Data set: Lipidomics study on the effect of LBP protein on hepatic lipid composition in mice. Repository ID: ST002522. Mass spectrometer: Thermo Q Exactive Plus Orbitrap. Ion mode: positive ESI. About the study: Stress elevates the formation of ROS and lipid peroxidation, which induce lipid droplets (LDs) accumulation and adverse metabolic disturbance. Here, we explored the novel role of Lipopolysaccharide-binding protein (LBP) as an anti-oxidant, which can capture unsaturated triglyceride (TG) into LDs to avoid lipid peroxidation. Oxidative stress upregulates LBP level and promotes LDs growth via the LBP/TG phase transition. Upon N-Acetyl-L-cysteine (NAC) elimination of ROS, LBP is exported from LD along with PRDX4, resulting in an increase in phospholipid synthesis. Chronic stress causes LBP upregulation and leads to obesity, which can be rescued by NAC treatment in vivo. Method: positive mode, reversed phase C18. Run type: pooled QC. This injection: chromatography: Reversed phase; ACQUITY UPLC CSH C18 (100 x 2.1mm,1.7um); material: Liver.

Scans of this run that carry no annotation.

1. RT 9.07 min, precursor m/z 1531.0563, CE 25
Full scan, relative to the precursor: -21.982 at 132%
81.0703 ; intensité 60
95.0858 ; intensité 70
184.0729 ; intensité 521
313.2725 ; intensité 76
339.2884 ; intensité 283
340.2917 ; intensité 78
599.5020 ; intensité 96
600.5055 ; intensité 80
623.5023 ; intensité 1000
624.5056 ; intensité 891
625.5180 ; intensité 801
626.5211 ; intensité 628
649.5179 ; intensité 150
650.5215 ; intensité 138

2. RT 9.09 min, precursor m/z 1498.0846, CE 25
86.0967 ; intensité 27
124.9996 ; intensité 16
184.0728 ; intensité 1000
185.0762 ; intensité 64
758.5674 ; intensité 127
759.5709 ; intensité 137

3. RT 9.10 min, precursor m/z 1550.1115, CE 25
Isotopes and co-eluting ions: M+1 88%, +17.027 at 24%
86.0968 ; intensité 31
124.9996 ; intensité 17
184.0727 ; intensité 1000
766.5721 ; intensité 17
784.5828 ; intensité 205

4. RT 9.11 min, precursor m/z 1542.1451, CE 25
86.0967 ; intensité 39
124.9996 ; intensité 18
184.0727 ; intensité 1000
185.0758 ; intensité 62
198.0885 ; intensité 18
758.5674 ; intensité 59
759.5709 ; intensité 56
784.5831 ; intensité 55
785.5861 ; intensité 59

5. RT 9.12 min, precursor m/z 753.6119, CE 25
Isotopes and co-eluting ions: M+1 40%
86.0967 ; intensité 38
124.9996 ; intensité 17
184.0728 ; intensité 1000
753.6119 ; intensité 47

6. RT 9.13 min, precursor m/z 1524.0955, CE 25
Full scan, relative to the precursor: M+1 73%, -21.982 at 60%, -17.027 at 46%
86.0967 ; intensité 30
124.9996 ; intensité 16
184.0728 ; intensité 1000
184.1116 ; intensité 10
758.5676 ; intensité 85
766.5743 ; intensité 13
784.5829 ; intensité 95
808.5824 ; intensité 98

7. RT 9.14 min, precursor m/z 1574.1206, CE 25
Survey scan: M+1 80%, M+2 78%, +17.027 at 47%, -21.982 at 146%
86.0968 ; intensité 33
124.9996 ; intensité 18
184.0729 ; intensité 1000
185.0763 ; intensité 15
766.5728 ; intensité 33
784.5840 ; intensité 56
808.5826 ; intensité 140

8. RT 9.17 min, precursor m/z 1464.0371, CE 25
81.0703 ; intensité 34
91.0540 ; intensité 17
93.0702 ; intensité 23
95.0858 ; intensité 39
109.1012 ; intensité 21
121.1010 ; intensité 17
184.0729 ; intensité 103
266.2833 ; intensité 22
279.2673 ; intensité 31
364.2598 ; intensité 247
385.2723 ; intensité 635
575.5015 ; intensité 1000
607.5070 ; intensité 62
748.5263 ; intensité 36

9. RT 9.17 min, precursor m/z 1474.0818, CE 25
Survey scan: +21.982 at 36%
86.0967 ; intensité 27
124.9996 ; intensité 15
184.0728 ; intensité 1000
758.5671 ; intensité 268

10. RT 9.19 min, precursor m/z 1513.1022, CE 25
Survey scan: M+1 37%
86.0968 ; intensité 31
124.9997 ; intensité 17
184.0729 ; intensité 1000
185.0761 ; intensité 62
796.5838 ; intensité 118
797.5867 ; intensité 132

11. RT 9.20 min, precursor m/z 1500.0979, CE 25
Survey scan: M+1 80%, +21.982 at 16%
86.0968 ; intensité 28
124.9997 ; intensité 15
184.0729 ; intensité 1000
758.5685 ; intensité 20
784.5832 ; intensité 240

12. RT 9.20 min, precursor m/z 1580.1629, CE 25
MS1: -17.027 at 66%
86.0968 ; intensité 41
124.9997 ; intensité 17
184.0729 ; intensité 1000
185.0760 ; intensité 12
198.0885 ; intensité 18
784.5836 ; intensité 101
796.5837 ; intensité 102
1580.1610 ; intensité 45

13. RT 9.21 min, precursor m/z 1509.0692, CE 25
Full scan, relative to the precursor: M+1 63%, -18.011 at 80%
81.0703 ; intensité 98
95.0858 ; intensité 112
184.0730 ; intensité 639
339.2883 ; intensité 313
340.2922 ; intensité 94
365.3041 ; intensité 98
575.5022 ; intensité 457
576.5052 ; intensité 371
601.5180 ; intensité 1000
602.5214 ; intensité 870
625.5180 ; intensité 856
626.5212 ; intensité 799
651.5334 ; intensité 507
652.5370 ; intensité 484

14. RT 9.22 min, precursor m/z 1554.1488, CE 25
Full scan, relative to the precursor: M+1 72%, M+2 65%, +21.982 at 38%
86.0968 ; intensité 38
124.9996 ; intensité 16
184.0728 ; intensité 1000
185.0761 ; intensité 20
198.0886 ; intensité 16
575.5019 ; intensité 14
601.5180 ; intensité 104
637.5189 ; intensité 11
638.5218 ; intensité 16
758.5679 ; intensité 88
796.5836 ; intensité 88
810.5986 ; intensité 11
811.6005 ; intensité 14
1554.1470 ; intensité 36

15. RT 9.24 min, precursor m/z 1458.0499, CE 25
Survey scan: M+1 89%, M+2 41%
81.0703 ; intensité 29
83.0859 ; intensité 15
95.0858 ; intensité 32
109.1012 ; intensité 22
123.1168 ; intensité 17
239.2361 ; intensité 16
263.2362 ; intensité 27
265.2516 ; intensité 18
306.2780 ; intensité 22
337.2724 ; intensité 16
575.5016 ; intensité 850
601.5173 ; intensité 1000
716.5216 ; intensité 16
742.5364 ; intensité 19

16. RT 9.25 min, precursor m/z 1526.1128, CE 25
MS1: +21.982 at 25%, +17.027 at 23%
86.0968 ; intensité 29
124.9996 ; intensité 16
184.0728 ; intensité 1000
185.0761 ; intensité 20
385.2731 ; intensité 10
637.5178 ; intensité 23
783.5706 ; intensité 11
784.5831 ; intensité 202
810.5977 ; intensité 25

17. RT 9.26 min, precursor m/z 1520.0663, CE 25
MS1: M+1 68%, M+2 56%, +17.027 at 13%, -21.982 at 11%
81.0703 ; intensité 34
95.0858 ; intensité 36
109.1012 ; intensité 24
121.1012 ; intensité 17
184.0730 ; intensité 107
265.2519 ; intensité 19
327.2883 ; intensité 26
385.2726 ; intensité 19
575.5023 ; intensité 24
601.5176 ; intensité 824
602.5215 ; intensité 20
637.5174 ; intensité 1000
663.5334 ; intensité 37
778.5370 ; intensité 25

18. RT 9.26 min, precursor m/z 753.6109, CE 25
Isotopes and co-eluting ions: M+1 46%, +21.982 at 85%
86.0968 ; intensité 34
124.9997 ; intensité 18
184.0729 ; intensité 1000
753.6115 ; intensité 52

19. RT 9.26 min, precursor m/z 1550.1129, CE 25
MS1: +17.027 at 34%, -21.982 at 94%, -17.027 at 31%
86.0968 ; intensité 33
124.9997 ; intensité 17
184.0729 ; intensité 1000
185.0762 ; intensité 27
385.2727 ; intensité 12
784.5833 ; intensité 53
806.5673 ; intensité 10
807.5694 ; intensité 22
808.5817 ; intensité 96
834.5990 ; intensité 36

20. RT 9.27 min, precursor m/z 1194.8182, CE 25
219.1738 ; intensité 347
563.2262 ; intensité 1000
564.2296 ; intensité 749
619.2892 ; intensité 522
620.2922 ; intensité 516
675.3506 ; intensité 501
676.3540 ; intensité 543
729.2905 ; intensité 386
730.2916 ; intensité 471
731.4131 ; intensité 497
732.4171 ; intensité 736
786.3549 ; intensité 259
788.4805 ; intensité 246
900.6058 ; intensité 264

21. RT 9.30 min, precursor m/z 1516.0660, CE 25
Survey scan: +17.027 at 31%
81.0703 ; intensité 36
86.0968 ; intensité 37
95.0858 ; intensité 44
184.0730 ; intensité 1000
185.0763 ; intensité 71
385.2727 ; intensité 391
386.2761 ; intensité 149
390.2757 ; intensité 156
391.2792 ; intensité 47
601.5182 ; intensité 547
602.5215 ; intensité 392
633.5245 ; intensité 31
758.5699 ; intensité 94
759.5722 ; intensité 87

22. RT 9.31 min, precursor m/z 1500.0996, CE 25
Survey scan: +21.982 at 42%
86.0968 ; intensité 29
124.9996 ; intensité 16
184.0729 ; intensité 1000
185.0762 ; intensité 72
758.5683 ; intensité 102
759.5714 ; intensité 106
784.5840 ; intensité 34
785.5865 ; intensité 36

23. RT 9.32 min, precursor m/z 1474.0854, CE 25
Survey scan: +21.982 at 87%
86.0967 ; intensité 25
124.9996 ; intensité 16
184.0729 ; intensité 1000
185.0763 ; intensité 70
758.5679 ; intensité 145
759.5709 ; intensité 143

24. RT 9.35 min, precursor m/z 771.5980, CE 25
86.0967 ; intensité 47
104.1069 ; intensité 10
124.9998 ; intensité 22
184.0729 ; intensité 1000
185.0764 ; intensité 354
186.0773 ; intensité 257
187.0805 ; intensité 34
602.5211 ; intensité 53
630.5420 ; intensité 18
771.5982 ; intensité 81

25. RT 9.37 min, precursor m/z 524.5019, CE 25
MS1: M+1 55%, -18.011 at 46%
81.0703 ; intensité 28
104.1071 ; intensité 245
184.0731 ; intensité 323
211.1470 ; intensité 26
238.2523 ; intensité 88
250.2522 ; intensité 1000
264.2680 ; intensité 38
267.2105 ; intensité 85
268.2138 ; intensité 106
268.2628 ; intensité 129
301.2113 ; intensité 43
488.4799 ; intensité 29
506.3584 ; intensité 38
506.5033 ; intensité 86

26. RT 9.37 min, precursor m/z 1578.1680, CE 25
86.0968 ; intensité 42
104.1071 ; intensité 12
124.9996 ; intensité 18
184.0729 ; intensité 1000
185.0762 ; intensité 25
198.0887 ; intensité 17
341.3045 ; intensité 13
601.5180 ; intensité 23
625.5179 ; intensité 101
772.5842 ; intensité 15
784.5834 ; intensité 49
794.6033 ; intensité 85
806.5658 ; intensité 18
1578.1722 ; intensité 31

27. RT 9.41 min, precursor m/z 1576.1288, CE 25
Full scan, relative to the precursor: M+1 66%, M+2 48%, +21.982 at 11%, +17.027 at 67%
86.0968 ; intensité 35
124.9997 ; intensité 19
184.0729 ; intensité 1000
810.5993 ; intensité 34
834.5990 ; intensité 184

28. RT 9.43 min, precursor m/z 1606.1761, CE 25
86.0968 ; intensité 40
124.9997 ; intensité 18
184.0729 ; intensité 1000
185.0762 ; intensité 59
198.0887 ; intensité 18
772.5839 ; intensité 65
773.5869 ; intensité 61
834.5992 ; intensité 63
835.6029 ; intensité 69

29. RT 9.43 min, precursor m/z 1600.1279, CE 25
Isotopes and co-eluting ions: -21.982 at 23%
86.0968 ; intensité 33
124.9997 ; intensité 18
184.0728 ; intensité 1000
834.5988 ; intensité 240

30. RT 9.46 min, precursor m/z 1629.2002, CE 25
86.0968 ; intensité 42
104.1071 ; intensité 12
124.9997 ; intensité 19
184.0729 ; intensité 1000
185.0763 ; intensité 64
198.0888 ; intensité 17
794.6041 ; intensité 71
795.6076 ; intensité 68
834.5992 ; intensité 46
835.6027 ; intensité 49
1629.1984 ; intensité 29
